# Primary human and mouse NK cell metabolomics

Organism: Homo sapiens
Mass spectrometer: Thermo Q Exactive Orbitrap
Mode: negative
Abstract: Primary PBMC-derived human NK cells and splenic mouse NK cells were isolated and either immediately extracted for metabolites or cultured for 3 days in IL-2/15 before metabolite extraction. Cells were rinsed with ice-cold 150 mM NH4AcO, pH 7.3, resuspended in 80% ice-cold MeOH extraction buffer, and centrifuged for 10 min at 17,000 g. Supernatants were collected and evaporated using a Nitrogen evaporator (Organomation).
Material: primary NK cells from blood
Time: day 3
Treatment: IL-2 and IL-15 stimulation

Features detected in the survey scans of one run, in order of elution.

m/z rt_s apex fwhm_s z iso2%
983.665 944 1.3e5 27 - -
838.051 944 1.2e5 17 - -
895.363 944 1.1e5 27 - -
789.399 944 1.0e5 27 - -
683.435 944 8.6e4 27 - -
200.956 944 5.4e4 34 - -
118.925 947 3.4e4 21 - -
195.904 951 7.5e4 14 - -
284.266 951 2.8e4 163 - -
101.979 951 2.4e4 14 - -
253.905 954 7.6e4 14 - -
328.847 954 4.9e4 10 - -
246.902 954 4.5e4 14 - -
187.933 954 3.9e4 14 - -
164.070 954 1.5e4 276 - -
226.180 954 1.5e4 87 - -
520.727 958 1.4e5 27 - -
586.698 958 1.0e5 10 - -
235.120 958 9.4e4 142 - -
344.821 958 9.2e4 27 - -
466.759 958 6.8e4 10 - -
269.879 958 5.8e4 31 - -
708.636 958 4.2e4 24 - -
325.845 958 3.9e4 24 - -
184.928 958 2.2e4 21 - -
158.948 958 1.5e4 14 - -
156.950 961 1.8e5 24 - -
285.852 961 1.0e5 24 - -
200.940 961 9.2e4 24 - -
161.956 961 5.0e4 21 - -
116.954 961 4.7e4 21 - -
407.790 961 4.1e4 24 - -
203.907 961 2.5e4 21 - -
118.049 961 2.0e4 122 - -
362.794 961 1.6e4 17 - -
160.941 961 1.6e4 14 - -
337.329 961 1.2e4 14 - -
430.737 964 2.1e5 17 - -
294.824 964 1.8e5 17 - -
512.682 964 1.6e5 17 - -
336.816 964 1.5e5 17 - -
376.769 964 1.5e5 17 - -
156.912 964 1.3e5 17 - -
498.707 964 1.2e5 17 - -
552.675 964 1.1e5 17 - -
618.646 964 1.1e5 17 - -
74.966 964 1.0e5 21 - -
216.914 964 1.0e5 21 - -
432.735 964 9.3e4 14 - -
301.826 964 9.3e4 17 - -
634.620 964 9.1e4 17 - -
514.680 964 8.0e4 17 - -
172.924 964 7.9e4 14 - -
141.972 964 7.9e4 21 - -
177.930 964 7.3e4 14 - -
97.982 964 7.3e4 21 - -
320.842 964 6.6e4 24 - -
596.665 964 6.4e4 17 - -
119.000 964 6.0e4 21 - -
474.728 964 6.0e4 14 - -
636.618 964 6.0e4 17 - -
125.958 964 5.6e4 24 - -
756.557 964 5.5e4 17 - -
554.672 964 5.5e4 17 - -
620.644 964 5.4e4 17 - -
357.792 964 5.2e4 17 - -
172.915 964 5.0e4 24 - -
894.468 964 4.5e4 14 - -
436.771 964 4.3e4 14 - -
240.856 964 4.2e4 17 - -
338.813 964 4.1e4 17 - -
298.860 964 3.9e4 14 - -
458.754 964 3.9e4 17 - -
156.938 964 3.7e4 24 - -
98.947 964 3.6e4 17 - -
210.880 964 3.6e4 14 - -
880.491 964 3.5e4 17 - -
115.974 964 3.3e4 17 - -
758.555 964 3.2e4 14 - -
254.870 964 3.0e4 14 - -
159.005 964 3.0e4 21 - -
479.730 964 2.7e4 17 - -
303.824 964 2.7e4 14 - -
117.953 964 2.5e4 24 - -
81.968 964 2.5e4 21 - -
141.953 964 2.4e4 17 - -
934.461 964 2.1e4 14 - -
287.851 964 2.1e4 17 - -
254.862 964 2.0e4 21 - -
796.547 964 1.9e4 17 - -
418.760 964 1.8e4 17 - -
720.600 964 1.7e4 17 - -
420.797 964 1.6e4 17 - -
97.963 964 1.5e4 14 - -
222.019 964 1.5e4 21 - -
207.137 964 1.5e4 70 - -
115.015 964 1.5e4 14 - -
460.752 964 1.4e4 14 - -
134.914 964 1.4e4 14 - -
84.007 964 1.4e4 24 - -
798.545 964 1.3e4 17 - -
130.049 964 1.3e4 463 - -
150.958 964 1.3e4 14 - -
622.642 964 1.3e4 14 - -
235.132 964 1.2e4 73 - -
150.945 964 1.2e4 14 - -
536.701 968 1.3e5 21 - -
416.761 968 1.1e5 21 - -
538.699 968 6.2e4 21 - -
341.818 968 5.0e4 21 - -
116.963 968 4.7e4 14 - -
580.692 968 4.5e4 21 - -
740.584 968 4.3e4 17 - -
878.494 968 4.3e4 17 - -
674.611 968 3.7e4 17 - -
423.764 968 3.6e4 17 - -
598.663 968 3.5e4 14 - -
545.701 968 3.0e4 17 - -
718.601 968 2.8e4 17 - -
742.581 968 2.6e4 17 - -
676.609 968 2.3e4 17 - -
840.537 968 2.3e4 17 - -
918.485 968 1.7e4 17 - -
238.883 968 1.7e4 14 - -
920.485 968 1.5e4 17 - -
166.060 968 1.4e4 45 - -
134.924 968 1.3e4 28 - -
314.849 968 1.2e4 17 - -
294.850 968 1.2e4 14 - -
154.060 968 1.1e4 28 - -
480.735 971 2.3e5 24 - -
482.733 971 8.1e4 21 - -
400.787 971 7.7e4 27 - -
582.690 971 1.7e4 17 - -
484.731 971 1.4e4 17 - -
161.943 971 1.2e4 17 - -
464.761 975 2.1e5 17 - -
504.753 975 1.0e5 13 - -
522.725 975 5.3e4 24 - -
588.695 975 2.9e4 10 - -
447.782 975 2.9e4 24 - -
278.876 975 2.5e4 21 - -
360.823 975 2.2e4 17 - -
442.767 975 1.8e4 13 - -
304.868 975 1.6e4 27 - -
376.797 975 1.5e4 14 - -
236.123 975 1.2e4 132 - -
320.832 975 1.1e4 17 - -
178.053 975 1.1e4 105 - -
366.842 978 2.2e5 18 - -
448.787 978 1.9e5 14 - -
488.779 978 1.0e5 14 - -
328.848 978 5.0e4 14 - -
375.842 978 4.3e4 14 - -
450.785 978 4.0e4 14 - -
426.794 978 3.2e4 14 - -
222.909 978 1.8e4 27 - -
298.875 978 1.4e4 24 - -
173.103 978 1.1e4 21 - -
71.012 978 1.1e4 413 - -
125.023 978 9.7e3 462 - -
432.813 982 2.1e5 14 - -
472.806 982 9.6e4 14 - -
538.777 982 5.8e4 11 - -
293.897 982 4.7e4 21 - -
253.905 982 4.0e4 17 - -
410.821 982 3.9e4 17 - -
246.903 982 3.3e4 17 - -
450.813 982 3.2e4 18 - -
344.850 982 3.1e4 25 - -
238.888 982 2.7e4 17 - -
312.874 982 2.5e4 18 - -
282.902 982 2.2e4 24 - -
327.983 982 1.8e4 21 - -
261.130 982 1.6e4 149 - -
322.894 982 1.2e4 18 - -
184.108 982 1.0e4 139 - -
416.840 985 2.2e5 21 - -
456.832 985 1.0e5 24 - -
522.803 985 5.1e4 24 - -
359.868 985 3.7e4 21 - -
578.769 985 2.6e4 14 - -
393.954 985 2.3e4 18 - -
516.783 985 2.1e4 21 - -
388.866 985 1.8e4 24 - -
405.843 985 1.6e4 25 - -
433.947 985 1.6e4 21 - -
368.866 985 1.6e4 39 - -
372.857 985 1.5e4 21 - -
311.167 985 1.3e4 194 - -
363.858 985 1.3e4 21 - -
101.979 985 1.3e4 70 - -
465.832 985 1.1e4 18 - -
200.910 985 1.1e4 35 - -
454.837 985 1.0e4 53 - -
494.829 985 9.7e3 18 - -
308.880 985 9.2e3 46 - -
320.873 985 9.2e3 43 - -
154.946 989 1.1e5 187 - -
364.871 989 3.3e4 43 - -
562.796 989 2.9e4 21 - -
408.852 989 2.8e4 21 - -
628.767 989 2.6e4 21 - -
352.861 989 2.1e4 46 - -
375.866 989 1.9e4 32 - -
458.825 989 1.8e4 43 - -
540.801 989 1.7e4 46 - -
377.869 989 1.5e4 88 - -
425.839 989 1.3e4 28 - -
499.918 989 1.1e4 18 - -
155.945 989 1.1e4 139 - -
436.831 989 7.2e3 31 - -
206.948 992 1.0e5 160 - -
312.913 992 7.2e4 91 - -
272.882 992 7.0e4 255 - -
237.931 992 5.9e4 88 - -
171.959 992 4.4e4 156 - -
612.793 992 3.7e4 35 - -
500.811 992 3.1e4 63 - -
344.875 992 3.0e4 50 - -
356.883 992 2.7e4 42 - -
291.894 992 2.7e4 46 - -
397.856 992 2.2e4 35 - -
145.982 992 1.5e4 108 - -
253.926 992 1.4e4 111 - -
564.789 992 1.4e4 21 - -
166.060 992 1.4e4 35 - -
313.900 992 1.3e4 221 - -
330.869 992 1.1e4 139 - -
293.918 992 1.1e4 77 - -
542.796 992 9.7e3 21 - -
202.951 992 9.0e3 118 - -
210.079 992 7.8e3 31 - -
718.757 992 7.8e3 18 - -
440.858 996 1.2e5 53 - -
268.923 996 1.2e5 98 - -
277.923 996 8.9e4 94 - -
506.829 996 6.3e4 53 - -
434.840 996 4.6e4 104 - -
347.884 996 4.1e4 31 - -
146.964 996 3.0e4 146 - -
372.891 996 3.0e4 153 - -
546.822 996 3.0e4 35 - -
524.827 996 2.7e4 60 - -
303.901 996 2.4e4 56 - -
389.869 996 1.8e4 25 - -
370.871 996 1.7e4 53 - -
136.890 996 1.6e4 67 - -
300.892 996 1.6e4 108 - -
438.863 996 1.3e4 91 - -
824.720 996 1.3e4 21 - -
286.889 996 1.2e4 56 - -
353.874 996 1.1e4 70 - -
449.858 996 1.1e4 49 - -
629.900 996 9.9e3 56 - -
412.883 996 9.0e3 73 - -
386.860 996 8.9e3 31 - -
116.923 996 8.5e3 42 - -
414.844 996 8.5e3 35 - -
401.885 996 8.4e3 42 - -
272.920 996 8.4e3 49 - -
341.866 996 8.2e3 63 - -
328.877 999 7.2e4 227 - -
394.848 999 6.2e4 156 - -
418.863 999 5.5e4 108 1 18
343.895 999 4.5e4 71 - -
378.871 999 3.9e4 139 - -
367.880 999 3.0e4 35 - -
483.944 999 2.5e4 142 - -
458.856 999 1.9e4 63 - -
304.899 999 1.9e4 111 - -
288.885 999 1.8e4 166 - -
264.907 999 1.7e4 135 - -
606.775 999 1.6e4 39 - -
173.956 999 1.5e4 177 - -
332.899 999 1.5e4 156 - -
333.878 999 1.5e4 60 - -
280.941 999 1.4e4 149 - -
283.905 999 1.4e4 70 - -
74.995 999 1.3e4 190 - -
406.878 999 1.3e4 152 - -
450.840 999 1.1e4 18 - -
174.953 999 1.0e4 153 - -
488.828 999 1.0e4 153 - -
346.912 999 9.4e3 87 - -
280.896 999 9.3e3 38 - -
250.919 999 8.7e3 53 - -
359.889 999 7.9e3 63 - -
172.956 1003 1.4e5 190 - -
352.892 1003 5.7e4 149 1 -
417.973 1003 3.8e4 160 - -
224.914 1003 3.1e4 156 - -
523.937 1003 1.9e4 91 - -
314.897 1003 1.6e4 214 - -
589.908 1003 1.6e4 84 - -
246.896 1003 1.1e4 45 - -
383.887 1003 1.1e4 38 - -
281.149 1003 1.0e4 312 - -
211.951 1003 8.8e3 42 - -
426.856 1003 8.6e3 83 - -
194.081 1003 8.1e3 21 - -
320.895 1003 7.7e3 25 - -
232.923 1006 1.4e4 129 - -
220.917 1006 1.0e4 125 - -
295.921 1010 3.1e4 167 - -
361.893 1010 2.2e4 97 - -
337.878 1010 1.6e4 160 - -
436.842 1010 1.1e4 90 - -
78.957 1013 2.4e4 423 - -
229.949 1013 1.8e4 221 - -
224.905 1013 1.5e4 190 - -
311.889 1013 1.4e4 66 - -
138.054 1013 7.2e3 66 - -
129.037 1013 6.9e3 155 - -
284.866 1013 6.7e3 18 - -
312.900 1017 9.4e4 211 - -
286.921 1017 4.3e4 214 - -
198.935 1017 1.1e4 135 - -
84.008 1017 6.7e3 25 - -
95.023 1017 5.3e3 31 - -
206.936 1020 2.6e4 302 - -
158.907 1020 2.2e4 52 - -
247.929 1020 2.1e4 241 - -
118.950 1020 1.0e4 302 - -
154.049 1020 6.8e3 59 - -
230.985 1020 6.5e3 32 - -
112.934 1020 6.2e3 18 - -
134.016 1020 5.9e3 24 - -
156.907 1024 6.4e4 56 - -
160.908 1024 2.1e4 42 - -
269.247 1024 6.9e3 206 - -
208.933 1024 6.3e3 24 - -
157.908 1027 1.5e4 42 - -
158.942 1027 1.3e4 207 - -
306.920 1031 3.5e4 208 - -
248.926 1031 2.2e4 298 - -
166.060 1031 1.3e4 49 - -
292.905 1031 8.7e3 149 - -
280.871 1034 8.2e3 148 - -
306.896 1034 7.4e3 46 - -
398.839 1038 7.2e3 45 - -
205.158 1038 6.9e3 31 - -
274.936 1038 6.3e3 17 - -
184.060 1038 6.3e3 28 - -
377.981 1042 5.3e4 214 - -
182.954 1042 2.4e4 399 - -
271.907 1042 2.2e4 221 - -
231.914 1042 1.7e4 302 - -
166.045 1042 1.3e4 268 - -
355.876 1042 9.9e3 162 - -
150.054 1042 5.5e3 28 - -
147.028 1045 1.1e4 379 - -
136.990 1045 6.7e3 83 - -
166.060 1048 1.4e4 42 - -
166.047 1048 1.0e4 74 - -
94.982 1048 7.1e3 41 - -
189.957 1055 3.5e4 395 - -
448.834 1055 1.9e4 211 - -
105.934 1059 8.2e3 114 - -
148.061 1059 7.2e3 117 - -
262.906 1062 7.9e4 395 - -
361.002 1062 8.0e3 76 - -
266.928 1066 4.8e4 379 - -
230.985 1066 5.6e3 34 - -
246.928 1069 1.6e5 399 - -
133.013 1069 1.4e5 423 - -
501.942 1069 6.9e3 62 - -
340.907 1072 1.1e4 217 - -
320.895 1072 1.1e4 117 - -
274.936 1072 8.0e3 301 - -
382.863 1076 2.8e4 285 - -
172.096 1076 8.1e3 107 - -
156.954 1076 7.2e3 173 - -
260.928 1076 6.6e3 59 - -
240.887 1076 6.6e3 51 - -
180.956 1079 1.4e5 399 - -
316.891 1079 2.9e4 381 - -
116.922 1079 1.3e4 112 - -
221.117 1079 6.3e3 41 - -
224.946 1083 9.7e3 281 - -
84.008 1083 6.7e3 72 - -
83.993 1083 6.3e3 41 - -
226.107 1083 5.4e3 27 - -
192.910 1086 5.7e4 298 - -
237.870 1086 3.0e4 253 - -
273.882 1086 1.6e4 258 - -
482.823 1086 1.3e4 271 - -
306.896 1086 8.0e3 93 - -
134.016 1086 7.1e3 20 - -
477.927 1086 6.5e3 41 - -
260.128 1086 5.9e3 27 - -
240.869 1090 4.2e4 281 - -
412.847 1090 1.2e4 196 - -
116.923 1097 1.8e4 52 - -
194.895 1097 9.3e3 244 - -
122.033 1097 6.6e3 38 - -
195.904 1100 1.7e5 292 - -
234.871 1100 2.6e4 246 - -
242.871 1100 1.6e4 278 - -
158.933 1100 1.2e4 295 - -
